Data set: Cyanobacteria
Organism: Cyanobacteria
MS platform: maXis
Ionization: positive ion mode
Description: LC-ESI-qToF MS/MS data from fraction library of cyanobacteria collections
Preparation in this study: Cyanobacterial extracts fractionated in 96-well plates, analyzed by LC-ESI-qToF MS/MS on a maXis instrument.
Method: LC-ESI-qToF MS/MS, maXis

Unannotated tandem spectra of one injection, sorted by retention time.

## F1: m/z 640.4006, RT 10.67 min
115.031 | 238 / 226.955 | 309 / 228.021 | 214 / 243.178 | 324 / 272.196 | 300 / 379.199 | 224 / 396.854 | 243 / 505.176 | 219 / 620.144 | 233 / 629.441 | 248 / 631.920 | 219 / 637.964 | 386 / 638.471 | 1000 / 638.536 | 219

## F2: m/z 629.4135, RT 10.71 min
115.112 | 548 / 173.072 | 442 / 185.138 | 510 / 201.860 | 461 / 214.158 | 558 / 226.954 | 1000 / 232.210 | 548 / 233.206 | 452 / 243.180 | 471 / 254.898 | 481 / 359.269 | 519 / 488.300 | 481 / 599.397 | 490 / 626.461 | 750

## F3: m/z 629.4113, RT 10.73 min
173.152 | 1000 / 185.134 | 427 / 214.154 | 450 / 226.949 | 603 / 231.191 | 405 / 243.174 | 366 / 277.255 | 496 / 301.212 | 382 / 301.710 | 427 / 362.920 | 366 / 430.919 | 374 / 498.892 | 634 / 573.547 | 374 / 585.274 | 397

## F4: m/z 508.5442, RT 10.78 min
90.977 | 605 / 142.944 | 539 / 177.119 | 539 / 220.932 | 592 / 226.952 | 1000 / 254.288 | 750 / 256.259 | 566 / 284.299 | 566 / 306.895 | 553 / 306.975 | 842 / 310.142 | 750 / 320.863 | 553 / 441.315 | 566 / 506.514 | 658

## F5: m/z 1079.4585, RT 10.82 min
158.965 | 439 / 200.953 | 368 / 226.952 | 1000 / 250.979 | 342 / 294.936 | 497 / 331.009 | 329 / 388.854 | 342 / 430.941 | 361 / 450.395 | 439 / 452.857 | 342 / 688.351 | 323 / 778.554 | 329 / 1026.392 | 323 / 1056.733 | 323

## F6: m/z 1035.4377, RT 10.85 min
226.949 | 1000 / 262.902 | 347 / 280.147 | 275 / 320.859 | 254 / 362.927 | 326 / 420.890 | 394 / 430.915 | 347 / 468.265 | 275 / 473.889 | 238 / 498.902 | 301 / 759.666 | 306 / 770.854 | 311 / 796.830 | 275 / 833.865 | 238

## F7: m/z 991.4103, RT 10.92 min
119.108 | 414 / 174.935 | 448 / 226.952 | 1000 / 238.916 | 500 / 243.944 | 405 / 281.146 | 405 / 362.928 | 569 / 410.197 | 414 / 719.869 | 500 / 799.498 | 414 / 855.849 | 509 / 859.418 | 448 / 871.843 | 517 / 988.569 | 483

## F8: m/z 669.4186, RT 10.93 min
90.979 | 332 / 158.965 | 516 / 164.919 | 269 / 226.952 | 1000 / 272.196 | 263 / 278.247 | 237 / 311.293 | 421 / 362.925 | 342 / 362.959 | 253 / 430.914 | 447 / 437.876 | 289 / 498.834 | 295 / 515.899 | 269 / 667.567 | 284

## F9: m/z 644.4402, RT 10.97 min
127.044 | 170 / 158.965 | 380 / 306.894 | 190 / 320.871 | 170 / 474.322 | 257 / 507.132 | 301 / 566.900 | 178 / 640.442 | 526 / 640.946 | 728 / 641.438 | 1000 / 641.958 | 392 / 642.421 | 243 / 642.539 | 281 / 642.924 | 243

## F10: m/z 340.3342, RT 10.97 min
102.090 | 514 / 193.804 | 600 / 200.194 | 686 / 287.100 | 585 / 291.786 | 800 / 296.185 | 543 / 302.081 | 571 / 318.794 | 1000 / 321.315 | 629 / 322.265 | 614 / 338.223 | 514 / 338.335 | 514

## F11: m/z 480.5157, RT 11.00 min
226.968 | 745 / 243.944 | 1000 / 248.143 | 691 / 254.278 | 800 / 256.265 | 691 / 271.871 | 854 / 271.966 | 873 / 285.810 | 818 / 312.082 | 709 / 346.790 | 745 / 372.242 | 781 / 442.322 | 927 / 477.335 | 818 / 478.497 | 763

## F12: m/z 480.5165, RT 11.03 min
218.916 | 574 / 222.064 | 672 / 228.272 | 640 / 238.259 | 820 / 256.295 | 640 / 411.004 | 590 / 411.218 | 935 / 441.293 | 1000 / 443.328 | 721 / 447.373 | 590 / 450.502 | 869 / 477.323 | 787 / 478.415 | 721 / 478.529 | 640

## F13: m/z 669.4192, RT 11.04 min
185.131 | 358 / 226.953 | 1000 / 232.908 | 426 / 362.924 | 661 / 446.169 | 358 / 498.914 | 414 / 631.229 | 401 / 639.304 | 339 / 643.054 | 339 / 658.967 | 488 / 666.988 | 864 / 667.405 | 518 / 667.479 | 426 / 667.871 | 364

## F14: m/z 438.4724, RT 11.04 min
243.255 | 292 / 252.874 | 285 / 300.989 | 380 / 321.866 | 321 / 327.975 | 299 / 371.166 | 1000 / 373.811 | 416 / 389.844 | 321 / 399.713 | 307 / 406.225 | 423 / 417.473 | 299 / 427.355 | 307 / 435.337 | 387 / 436.332 | 504

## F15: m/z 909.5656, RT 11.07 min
158.962 | 201 / 223.263 | 142 / 226.952 | 1000 / 362.928 | 479 / 363.934 | 139 / 494.564 | 179 / 498.912 | 139 / 566.876 | 350 / 569.450 | 184 / 634.879 | 158 / 702.863 | 243 / 770.860 | 308 / 905.632 | 168 / 906.638 | 166

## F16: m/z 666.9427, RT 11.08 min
158.971 | 453 / 211.116 | 407 / 226.951 | 1000 / 272.698 | 413 / 311.294 | 787 / 329.255 | 333 / 347.821 | 353 / 362.927 | 606 / 430.915 | 440 / 498.902 | 600 / 633.003 | 353 / 658.971 | 547 / 664.444 | 687 / 665.400 | 467

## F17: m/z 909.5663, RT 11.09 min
158.965 | 162 / 226.951 | 1000 / 362.924 | 320 / 430.915 | 228 / 494.561 | 119 / 496.575 | 166 / 498.908 | 294 / 566.883 | 296 / 634.871 | 292 / 770.849 | 275 / 874.118 | 131 / 905.649 | 170 / 907.599 | 129 / 907.639 | 179

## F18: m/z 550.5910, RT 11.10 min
235.050 | 107 / 278.250 | 71 / 298.350 | 90 / 358.773 | 71 / 363.176 | 120 / 441.214 | 158 / 442.217 | 74 / 442.862 | 71 / 467.765 | 71 / 472.983 | 71 / 475.280 | 92 / 497.092 | 78 / 497.276 | 1000 / 498.278 | 517

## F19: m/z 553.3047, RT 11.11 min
362.925 | 68 / 441.223 | 45 / 464.519 | 43 / 497.279 | 1000 / 498.282 | 449 / 499.289 | 96 / 508.536 | 68 / 550.553 | 41 / 550.626 | 65 / 551.371 | 45 / 551.632 | 97

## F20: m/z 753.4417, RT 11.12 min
158.964 | 373 / 164.922 | 359 / 167.171 | 359 / 203.105 | 352 / 226.955 | 359 / 359.823 | 379 / 363.938 | 366 / 709.376 | 1000 / 710.395 | 490 / 711.376 | 504 / 712.392 | 428 / 749.519 | 366 / 750.542 | 421 / 751.529 | 455

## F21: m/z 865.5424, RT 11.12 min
117.095 | 454 / 158.966 | 676 / 216.918 | 481 / 226.947 | 574 / 227.208 | 472 / 252.877 | 685 / 272.143 | 454 / 320.856 | 1000 / 362.930 | 722 / 558.784 | 463 / 656.470 | 518 / 719.250 | 537 / 797.564 | 472 / 862.806 | 463

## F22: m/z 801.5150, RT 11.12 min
136.117 | 186 / 142.936 | 162 / 158.961 | 272 / 216.921 | 162 / 226.950 | 1000 / 235.136 | 152 / 252.880 | 156 / 309.262 | 149 / 321.198 | 146 / 430.917 | 228 / 498.897 | 142 / 598.396 | 152 / 798.517 | 159 / 798.627 | 142

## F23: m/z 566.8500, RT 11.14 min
158.964 | 542 / 226.951 | 1000 / 261.241 | 83 / 280.904 | 86 / 294.940 | 431 / 301.212 | 93 / 362.930 | 964 / 430.917 | 812 / 431.919 | 137 / 520.575 | 96 / 525.287 | 101 / 563.354 | 139 / 564.600 | 91 / 564.839 | 98

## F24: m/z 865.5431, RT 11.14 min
217.119 | 500 / 226.954 | 1000 / 255.980 | 452 / 265.975 | 461 / 320.859 | 711 / 430.913 | 644 / 452.524 | 481 / 667.410 | 471 / 764.588 | 461 / 861.566 | 539 / 861.646 | 567 / 862.614 | 798 / 863.580 | 490 / 863.637 | 539

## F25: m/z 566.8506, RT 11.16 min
158.964 | 298 / 226.953 | 735 / 232.902 | 59 / 254.292 | 92 / 294.939 | 240 / 362.928 | 1000 / 363.930 | 102 / 364.933 | 75 / 400.801 | 63 / 430.915 | 680 / 431.919 | 106 / 498.904 | 86 / 522.569 | 81 / 533.818 | 59

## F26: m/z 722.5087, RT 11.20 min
113.047 | 510 / 158.964 | 445 / 226.948 | 1000 / 239.270 | 435 / 447.898 | 510 / 521.145 | 398 / 541.152 | 417 / 551.357 | 398 / 560.506 | 435 / 685.446 | 565 / 718.821 | 583 / 719.508 | 750 / 720.429 | 454 / 720.991 | 417

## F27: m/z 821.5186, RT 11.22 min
146.113 | 420 / 158.966 | 454 / 226.953 | 1000 / 235.129 | 387 / 294.935 | 370 / 313.190 | 378 / 362.929 | 706 / 427.201 | 395 / 430.931 | 454 / 459.298 | 479 / 482.085 | 428 / 495.564 | 462 / 543.246 | 378 / 819.622 | 563

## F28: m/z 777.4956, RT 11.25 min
163.001 | 325 / 164.924 | 312 / 194.045 | 300 / 226.951 | 756 / 363.293 | 287 / 420.789 | 331 / 491.254 | 312 / 494.578 | 369 / 510.939 | 344 / 732.456 | 312 / 742.601 | 325 / 774.565 | 412 / 774.879 | 1000 / 775.516 | 387

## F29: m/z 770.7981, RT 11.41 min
158.965 | 312 / 226.953 | 1000 / 282.320 | 110 / 362.927 | 205 / 430.913 | 422 / 431.918 | 144 / 498.904 | 260 / 566.891 | 484 / 635.873 | 113 / 637.418 | 132 / 637.565 | 95 / 700.477 | 93 / 702.857 | 143 / 767.623 | 95

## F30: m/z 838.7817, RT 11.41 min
158.965 | 217 / 226.952 | 1000 / 362.926 | 139 / 430.916 | 139 / 452.311 | 78 / 498.906 | 119 / 548.344 | 97 / 566.894 | 223 / 567.905 | 81 / 634.887 | 129 / 702.871 | 202 / 770.852 | 97 / 836.495 | 86 / 836.587 | 143

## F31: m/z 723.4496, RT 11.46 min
158.965 | 313 / 226.949 | 392 / 280.189 | 259 / 362.927 | 288 / 447.914 | 284 / 469.279 | 263 / 495.289 | 381 / 584.457 | 317 / 685.436 | 1000 / 720.501 | 237 / 721.466 | 403 / 721.525 | 263 / 721.564 | 381 / 721.642 | 248

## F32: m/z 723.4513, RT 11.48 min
185.042 | 214 / 226.952 | 594 / 430.910 | 369 / 447.905 | 391 / 469.277 | 395 / 470.276 | 335 / 495.294 | 1000 / 495.393 | 222 / 496.303 | 233 / 497.301 | 229 / 685.442 | 417 / 720.515 | 244 / 721.482 | 609 / 721.565 | 282

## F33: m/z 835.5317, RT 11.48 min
158.964 | 315 / 226.949 | 1000 / 294.943 | 219 / 313.275 | 101 / 362.926 | 224 / 371.167 | 101 / 430.912 | 235 / 499.893 | 195 / 566.887 | 698 / 634.868 | 244 / 698.473 | 119 / 702.861 | 371 / 703.876 | 197 / 770.849 | 206

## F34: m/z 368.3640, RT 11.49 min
130.160 | 642 / 135.049 | 342 / 158.151 | 300 / 192.043 | 300 / 242.994 | 317 / 256.268 | 583 / 257.068 | 408 / 312.324 | 1000 / 313.331 | 400 / 321.030 | 442 / 349.337 | 292 / 366.141 | 608 / 366.367 | 333

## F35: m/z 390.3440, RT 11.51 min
158.963 | 1000 / 184.899 | 1000 / 257.107 | 672 / 336.093 | 759 / 348.196 | 604 / 349.296 | 725 / 350.813 | 569 / 365.770 | 655 / 368.825 | 638

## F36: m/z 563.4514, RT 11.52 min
158.966 | 346 / 226.948 | 1000 / 271.280 | 157 / 294.939 | 629 / 295.942 | 163 / 362.709 | 157 / 362.926 | 708 / 363.935 | 160 / 430.914 | 605 / 513.876 | 157 / 517.310 | 151 / 546.478 | 340 / 560.378 | 202 / 561.398 | 184

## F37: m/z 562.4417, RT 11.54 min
142.158 | 362 / 158.966 | 660 / 161.134 | 348 / 226.957 | 1000 / 262.252 | 362 / 294.942 | 834 / 362.926 | 783 / 411.271 | 341 / 505.753 | 362 / 523.325 | 355 / 529.485 | 478 / 559.380 | 921 / 560.374 | 493 / 560.527 | 486

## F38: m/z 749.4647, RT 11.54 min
158.963 | 260 / 226.949 | 538 / 309.164 | 277 / 311.259 | 209 / 430.924 | 192 / 494.558 | 243 / 495.295 | 1000 / 496.300 | 356 / 709.379 | 349 / 710.391 | 483 / 711.380 | 335 / 712.394 | 202 / 746.848 | 593 / 747.511 | 267

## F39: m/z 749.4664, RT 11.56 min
164.922 | 243 / 200.949 | 329 / 226.951 | 337 / 430.913 | 333 / 447.900 | 247 / 495.293 | 909 / 496.296 | 1000 / 709.378 | 535 / 710.386 | 346 / 711.376 | 366 / 746.511 | 350 / 746.847 | 552 / 747.564 | 354 / 747.850 | 502

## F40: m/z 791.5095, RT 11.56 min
111.042 | 576 / 146.118 | 598 / 226.958 | 1000 / 228.954 | 478 / 252.795 | 478 / 256.243 | 587 / 363.919 | 620 / 371.160 | 598 / 565.309 | 598 / 576.970 | 587 / 590.878 | 500 / 723.503 | 728 / 724.508 | 576 / 788.020 | 500

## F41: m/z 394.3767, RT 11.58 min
97.063 | 379 / 130.158 | 932 / 131.161 | 394 / 158.964 | 932 / 184.169 | 917 / 204.002 | 386 / 205.078 | 462 / 212.200 | 386 / 218.268 | 417 / 226.211 | 591 / 226.950 | 1000 / 254.252 | 447 / 277.090 | 394 / 360.729 | 371

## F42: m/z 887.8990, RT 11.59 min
122.946 | 78 / 226.952 | 332 / 242.932 | 157 / 272.110 | 93 / 362.933 | 80 / 394.400 | 98 / 394.434 | 83 / 397.241 | 78 / 430.916 | 165 / 494.562 | 1000 / 495.564 | 239 / 496.569 | 220 / 613.823 | 80 / 885.707 | 130

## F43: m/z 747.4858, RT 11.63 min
158.962 | 323 / 164.917 | 345 / 226.951 | 969 / 294.942 | 456 / 362.916 | 301 / 494.560 | 266 / 495.297 | 487 / 522.591 | 354 / 542.921 | 266 / 655.353 | 261 / 675.414 | 252 / 709.373 | 1000 / 710.381 | 425 / 745.559 | 274

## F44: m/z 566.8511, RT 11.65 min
158.964 | 277 / 226.952 | 1000 / 227.956 | 128 / 254.282 | 93 / 294.936 | 233 / 362.927 | 650 / 363.932 | 139 / 364.937 | 82 / 430.915 | 509 / 431.916 | 107 / 466.516 | 72 / 563.482 | 106 / 564.600 | 83 / 564.843 | 94

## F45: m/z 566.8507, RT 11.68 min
158.965 | 392 / 226.952 | 1000 / 227.952 | 69 / 294.942 | 221 / 362.930 | 674 / 430.917 | 533 / 467.506 | 56 / 498.907 | 66 / 520.586 | 55 / 520.895 | 57 / 522.573 | 71 / 534.353 | 56 / 564.508 | 110 / 564.609 | 58

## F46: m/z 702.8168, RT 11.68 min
158.964 | 307 / 226.953 | 1000 / 294.935 | 204 / 362.931 | 309 / 430.918 | 980 / 498.902 | 157 / 564.485 | 132 / 566.889 | 186 / 637.437 | 138 / 698.489 | 136 / 698.987 | 283 / 699.373 | 115 / 699.499 | 324 / 700.521 | 118

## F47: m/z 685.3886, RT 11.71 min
158.969 | 611 / 226.954 | 889 / 227.002 | 667 / 233.923 | 611 / 235.100 | 750 / 312.295 | 611 / 376.263 | 709 / 442.872 | 722 / 461.289 | 1000 / 494.560 | 639 / 562.901 | 625 / 620.426 | 778 / 683.313 | 695 / 683.434 | 903

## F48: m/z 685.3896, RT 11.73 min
111.115 | 626 / 147.121 | 549 / 158.958 | 911 / 187.108 | 527 / 357.128 | 560 / 618.409 | 1000 / 619.406 | 538 / 625.550 | 582 / 635.148 | 538 / 645.032 | 736 / 650.416 | 659 / 682.795 | 560 / 683.336 | 549 / 683.517 | 615

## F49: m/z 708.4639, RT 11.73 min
226.955 | 182 / 439.205 | 205 / 440.200 | 120 / 495.266 | 1000 / 496.267 | 460 / 551.326 | 672 / 552.330 | 252 / 607.391 | 127 / 608.387 | 175 / 638.403 | 127 / 663.456 | 700 / 664.458 | 358 / 706.132 | 120 / 706.545 | 122

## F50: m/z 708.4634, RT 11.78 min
383.137 | 73 / 439.203 | 247 / 440.209 | 121 / 495.266 | 1000 / 496.269 | 406 / 497.274 | 74 / 551.328 | 330 / 552.331 | 240 / 553.341 | 65 / 607.390 | 232 / 608.398 | 66 / 663.454 | 913 / 664.458 | 450 / 665.465 | 110

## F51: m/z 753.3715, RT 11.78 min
90.093 | 80 / 94.065 | 71 / 214.163 | 77 / 226.951 | 119 / 331.868 | 77 / 496.269 | 109 / 579.973 | 107 / 604.918 | 87 / 685.436 | 1000 / 686.439 | 290 / 687.441 | 211 / 709.377 | 271 / 710.385 | 124 / 751.531 | 110

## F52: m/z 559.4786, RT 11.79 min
158.964 | 527 / 180.959 | 567 / 259.029 | 567 / 270.986 | 595 / 271.278 | 540 / 284.907 | 540 / 352.029 | 621 / 352.903 | 797 / 380.435 | 567 / 484.257 | 527 / 526.334 | 554 / 527.482 | 770 / 556.900 | 662 / 557.451 | 1000

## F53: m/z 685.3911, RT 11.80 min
685.439 | 1000

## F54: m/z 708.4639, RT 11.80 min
439.202 | 233 / 440.205 | 53 / 495.267 | 1000 / 496.270 | 271 / 497.272 | 49 / 551.329 | 541 / 552.331 | 235 / 553.340 | 68 / 607.394 | 201 / 608.386 | 118 / 663.453 | 832 / 664.458 | 350 / 665.458 | 82 / 705.479 | 50

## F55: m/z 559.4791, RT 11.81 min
83.885 | 512 / 131.085 | 523 / 226.949 | 1000 / 319.225 | 570 / 362.937 | 500 / 401.016 | 593 / 411.864 | 546 / 420.883 | 861 / 430.929 | 500 / 515.331 | 640 / 524.871 | 512 / 526.326 | 582 / 556.483 | 675 / 557.176 | 546

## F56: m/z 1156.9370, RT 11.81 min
158.972 | 102 / 226.954 | 355 / 430.919 | 100 / 494.568 | 1000 / 495.571 | 472 / 495.786 | 86 / 496.578 | 81 / 497.272 | 88 / 498.902 | 128 / 634.873 | 123 / 769.833 | 86 / 885.638 | 92 / 891.006 | 93 / 1135.323 | 92

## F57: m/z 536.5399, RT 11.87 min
121.102 | 181 / 226.950 | 203 / 265.957 | 284 / 270.311 | 181 / 284.292 | 243 / 353.382 | 181 / 404.928 | 196 / 494.399 | 243 / 500.293 | 203 / 533.330 | 188 / 533.841 | 332 / 534.399 | 192 / 534.486 | 1000 / 534.562 | 476

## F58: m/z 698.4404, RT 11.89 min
226.953 | 1000 / 227.951 | 152 / 311.296 | 226 / 362.932 | 335 / 425.131 | 138 / 430.911 | 419 / 498.896 | 134 / 564.503 | 100 / 566.887 | 323 / 611.426 | 98 / 630.419 | 96 / 634.885 | 256 / 669.486 | 142 / 696.455 | 250

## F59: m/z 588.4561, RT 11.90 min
226.952 | 928 / 284.302 | 428 / 327.274 | 381 / 352.892 | 381 / 360.272 | 373 / 453.166 | 437 / 456.834 | 1000 / 488.329 | 476 / 522.843 | 516 / 545.727 | 405 / 553.364 | 444 / 575.433 | 405 / 585.363 | 572 / 586.497 | 516

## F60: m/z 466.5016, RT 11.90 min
226.952 | 1000 / 227.025 | 412 / 242.275 | 319 / 259.109 | 378 / 260.896 | 345 / 270.334 | 445 / 294.141 | 345 / 303.002 | 336 / 329.158 | 319 / 362.938 | 672 / 408.748 | 319 / 463.292 | 883 / 463.377 | 370 / 464.372 | 370

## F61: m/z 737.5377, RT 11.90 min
158.968 | 494 / 226.952 | 1000 / 228.955 | 237 / 301.231 | 216 / 305.161 | 216 / 352.847 | 216 / 430.909 | 452 / 468.942 | 228 / 483.288 | 423 / 494.561 | 241 / 588.515 | 332 / 606.402 | 232 / 734.430 | 270 / 735.488 | 299

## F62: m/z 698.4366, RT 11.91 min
226.952 | 1000 / 236.043 | 109 / 294.951 | 115 / 311.295 | 142 / 362.928 | 372 / 430.914 | 760 / 498.898 | 232 / 566.895 | 423 / 576.451 | 99 / 588.217 | 107 / 633.801 | 99 / 634.872 | 158 / 696.515 | 101 / 696.657 | 119

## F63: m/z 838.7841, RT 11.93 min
158.963 | 290 / 226.950 | 1000 / 290.858 | 103 / 294.934 | 139 / 362.920 | 294 / 430.912 | 326 / 431.915 | 256 / 498.893 | 128 / 566.890 | 555 / 579.336 | 118 / 634.883 | 185 / 702.855 | 284 / 775.529 | 139 / 835.599 | 185

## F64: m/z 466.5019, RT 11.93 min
138.013 | 522 / 198.960 | 511 / 214.256 | 489 / 216.915 | 533 / 226.952 | 444 / 227.949 | 911 / 242.280 | 1000 / 255.278 | 478 / 263.131 | 522 / 266.934 | 444 / 359.761 | 522 / 381.164 | 467 / 453.495 | 522 / 464.280 | 533

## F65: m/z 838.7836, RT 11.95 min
226.951 | 1000 / 227.954 | 124 / 291.202 | 113 / 294.937 | 113 / 362.929 | 308 / 430.914 | 291 / 437.187 | 107 / 500.918 | 104 / 566.891 | 456 / 634.872 | 184 / 702.853 | 314 / 703.870 | 113 / 835.581 | 110 / 836.622 | 100

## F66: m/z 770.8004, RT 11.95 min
142.938 | 92 / 158.964 | 317 / 208.204 | 93 / 226.950 | 1000 / 227.959 | 88 / 362.924 | 329 / 376.202 | 99 / 430.911 | 313 / 498.898 | 534 / 498.960 | 102 / 499.910 | 164 / 566.888 | 211 / 634.871 | 259 / 702.854 | 86

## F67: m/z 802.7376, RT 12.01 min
158.966 | 221 / 226.952 | 1000 / 243.947 | 145 / 263.123 | 193 / 362.930 | 293 / 395.217 | 154 / 430.912 | 474 / 434.903 | 154 / 498.901 | 408 / 523.425 | 148 / 546.452 | 145 / 634.883 | 224 / 770.856 | 151 / 800.638 | 193

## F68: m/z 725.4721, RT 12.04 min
158.966 | 74 / 210.992 | 46 / 226.949 | 61 / 253.882 | 40 / 356.235 | 41 / 385.190 | 45 / 588.495 | 64 / 589.501 | 97 / 619.558 | 51 / 685.433 | 1000 / 686.440 | 477 / 687.446 | 89 / 688.439 | 52 / 721.479 | 47

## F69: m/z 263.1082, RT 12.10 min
100.999 | 50 / 129.983 | 62 / 158.955 | 64 / 172.121 | 74 / 173.959 | 56 / 190.981 | 59 / 233.156 | 52 / 242.865 | 85 / 249.125 | 54 / 260.783 | 59 / 261.059 | 79 / 261.131 | 1000

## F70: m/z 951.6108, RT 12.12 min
158.964 | 456 / 226.950 | 1000 / 292.159 | 283 / 362.921 | 695 / 430.908 | 750 / 466.525 | 402 / 498.910 | 375 / 498.974 | 283 / 566.888 | 386 / 651.871 | 429 / 751.533 | 397 / 770.866 | 440 / 847.804 | 299 / 924.965 | 293

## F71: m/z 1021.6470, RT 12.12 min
158.958 | 344 / 179.120 | 344 / 180.891 | 324 / 226.951 | 1000 / 351.318 | 298 / 352.912 | 324 / 362.924 | 483 / 548.364 | 338 / 592.847 | 311 / 660.819 | 298 / 856.832 | 324 / 951.669 | 358 / 969.769 | 298 / 1019.686 | 351

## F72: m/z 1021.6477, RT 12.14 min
226.948 | 1000 / 362.232 | 317 / 362.925 | 272 / 385.210 | 238 / 394.891 | 253 / 411.199 | 262 / 430.909 | 594 / 466.533 | 243 / 610.748 | 247 / 711.103 | 282 / 951.660 | 565 / 954.287 | 277 / 1017.759 | 381 / 1018.655 | 247

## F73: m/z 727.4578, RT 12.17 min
216.915 | 59 / 226.951 | 58 / 685.432 | 1000 / 686.438 | 436 / 687.442 | 98 / 725.597 | 46

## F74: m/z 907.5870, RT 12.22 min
158.965 | 169 / 226.951 | 1000 / 228.958 | 157 / 242.921 | 139 / 362.928 | 337 / 408.181 | 143 / 430.915 | 510 / 498.906 | 139 / 566.893 | 157 / 634.877 | 289 / 702.866 | 669 / 770.860 | 421 / 771.860 | 155 / 904.572 | 191

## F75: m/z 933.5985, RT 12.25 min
226.954 | 1000 / 228.962 | 246 / 369.294 | 341 / 430.917 | 358 / 472.178 | 268 / 493.128 | 263 / 566.885 | 291 / 634.878 | 380 / 724.713 | 296 / 774.713 | 279 / 778.313 | 263 / 805.541 | 263 / 885.208 | 246 / 922.372 | 263

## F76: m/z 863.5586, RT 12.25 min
120.012 | 439 / 158.968 | 355 / 226.950 | 1000 / 242.927 | 316 / 322.227 | 387 / 363.955 | 316 / 388.849 | 542 / 410.965 | 323 / 430.908 | 626 / 515.888 | 329 / 607.326 | 374 / 859.554 | 400 / 860.596 | 374 / 861.711 | 323

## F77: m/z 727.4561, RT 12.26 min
158.960 | 67 / 226.953 | 138 / 430.917 | 66 / 453.884 | 57 / 485.008 | 53 / 527.118 | 56 / 647.849 | 57 / 685.439 | 1000 / 686.445 | 579 / 687.438 | 163 / 688.449 | 55 / 723.663 | 53 / 725.515 | 79 / 725.618 | 56

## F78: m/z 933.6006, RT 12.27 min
226.950 | 1000 / 301.126 | 167 / 309.282 | 205 / 350.275 | 174 / 362.917 | 205 / 430.909 | 264 / 498.904 | 222 / 634.867 | 212 / 770.239 | 170 / 798.436 | 170 / 897.942 | 177 / 930.564 | 236 / 930.669 | 198 / 931.664 | 174

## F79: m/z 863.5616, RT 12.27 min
226.951 | 1000 / 243.947 | 535 / 294.935 | 636 / 301.717 | 495 / 336.925 | 475 / 362.930 | 828 / 608.480 | 485 / 615.002 | 475 / 692.857 | 475 / 725.508 | 788 / 726.508 | 515 / 727.510 | 535 / 843.806 | 505 / 860.719 | 909

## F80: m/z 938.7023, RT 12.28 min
158.962 | 105 / 175.918 | 98 / 226.952 | 637 / 430.907 | 84 / 540.827 | 86 / 566.885 | 92 / 612.542 | 86 / 634.865 | 101 / 770.824 | 83 / 859.055 | 93 / 933.653 | 98 / 934.664 | 1000 / 935.667 | 871 / 936.664 | 104

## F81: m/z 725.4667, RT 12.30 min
285.240 | 81 / 351.937 | 79 / 362.920 | 135 / 467.535 | 71 / 469.273 | 156 / 470.285 | 86 / 497.305 | 121 / 541.525 | 70 / 588.503 | 70 / 657.356 | 81 / 685.431 | 1000 / 686.437 | 634 / 687.440 | 123 / 721.479 | 90

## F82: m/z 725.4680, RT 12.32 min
53.084 | 98 / 158.968 | 154 / 226.948 | 138 / 243.078 | 129 / 470.271 | 158 / 483.288 | 92 / 494.585 | 94 / 497.310 | 222 / 503.306 | 96 / 685.434 | 1000 / 686.438 | 457 / 687.446 | 168 / 688.444 | 147 / 723.467 | 110

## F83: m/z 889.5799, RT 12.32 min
226.953 | 1000 / 294.950 | 333 / 312.156 | 301 / 354.261 | 378 / 362.927 | 621 / 393.297 | 346 / 620.429 | 308 / 634.891 | 346 / 637.408 | 481 / 702.865 | 397 / 751.537 | 487 / 752.605 | 532 / 875.997 | 320 / 885.691 | 340

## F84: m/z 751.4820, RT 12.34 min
186.045 | 218 / 226.951 | 339 / 329.250 | 226 / 475.327 | 314 / 483.286 | 268 / 495.287 | 1000 / 496.297 | 352 / 497.302 | 649 / 498.305 | 456 / 634.875 | 272 / 656.922 | 222 / 709.376 | 234 / 710.387 | 280 / 711.381 | 682

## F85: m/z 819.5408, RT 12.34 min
226.949 | 204 / 341.209 | 110 / 430.912 | 130 / 751.532 | 1000 / 752.530 | 521 / 752.583 | 175 / 753.552 | 126 / 754.523 | 132 / 767.429 | 103 / 773.527 | 115 / 787.036 | 90 / 803.671 | 99 / 816.663 | 94 / 817.673 | 137

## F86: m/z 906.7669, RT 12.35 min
158.962 | 124 / 226.950 | 1000 / 362.924 | 249 / 430.913 | 212 / 454.169 | 88 / 566.891 | 155 / 621.359 | 100 / 634.873 | 227 / 702.861 | 130 / 704.893 | 110 / 770.846 | 186 / 838.843 | 122 / 839.496 | 91 / 904.567 | 143

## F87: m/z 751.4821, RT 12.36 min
158.965 | 315 / 203.057 | 289 / 313.273 | 239 / 430.917 | 354 / 494.564 | 351 / 495.293 | 1000 / 496.291 | 580 / 496.556 | 246 / 497.308 | 764 / 498.312 | 708 / 685.430 | 292 / 709.389 | 390 / 747.851 | 292 / 749.507 | 289

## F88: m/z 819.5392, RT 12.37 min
158.967 | 107 / 226.950 | 294 / 255.103 | 87 / 362.919 | 148 / 455.320 | 88 / 495.288 | 268 / 497.304 | 216 / 545.456 | 95 / 556.858 | 90 / 751.530 | 1000 / 752.532 | 506 / 786.076 | 110 / 817.355 | 97 / 817.492 | 85

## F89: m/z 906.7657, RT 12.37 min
158.965 | 180 / 226.952 | 1000 / 294.940 | 106 / 362.926 | 243 / 430.917 | 190 / 498.897 | 157 / 566.886 | 122 / 634.875 | 217 / 702.853 | 119 / 704.852 | 92 / 770.844 | 334 / 839.502 | 193 / 841.686 | 89 / 903.563 | 91

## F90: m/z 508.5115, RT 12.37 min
111.121 | 397 / 120.985 | 375 / 226.953 | 419 / 256.264 | 1000 / 258.273 | 353 / 274.334 | 368 / 284.298 | 662 / 285.296 | 382 / 298.322 | 382 / 305.772 | 390 / 371.166 | 500 / 372.203 | 353 / 439.814 | 353 / 442.334 | 360

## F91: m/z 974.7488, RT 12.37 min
226.951 | 1000 / 294.938 | 339 / 362.925 | 478 / 363.934 | 168 / 430.916 | 332 / 431.914 | 109 / 466.533 | 486 / 498.894 | 153 / 566.889 | 166 / 634.871 | 105 / 702.861 | 228 / 770.853 | 141 / 837.482 | 117 / 838.819 | 147
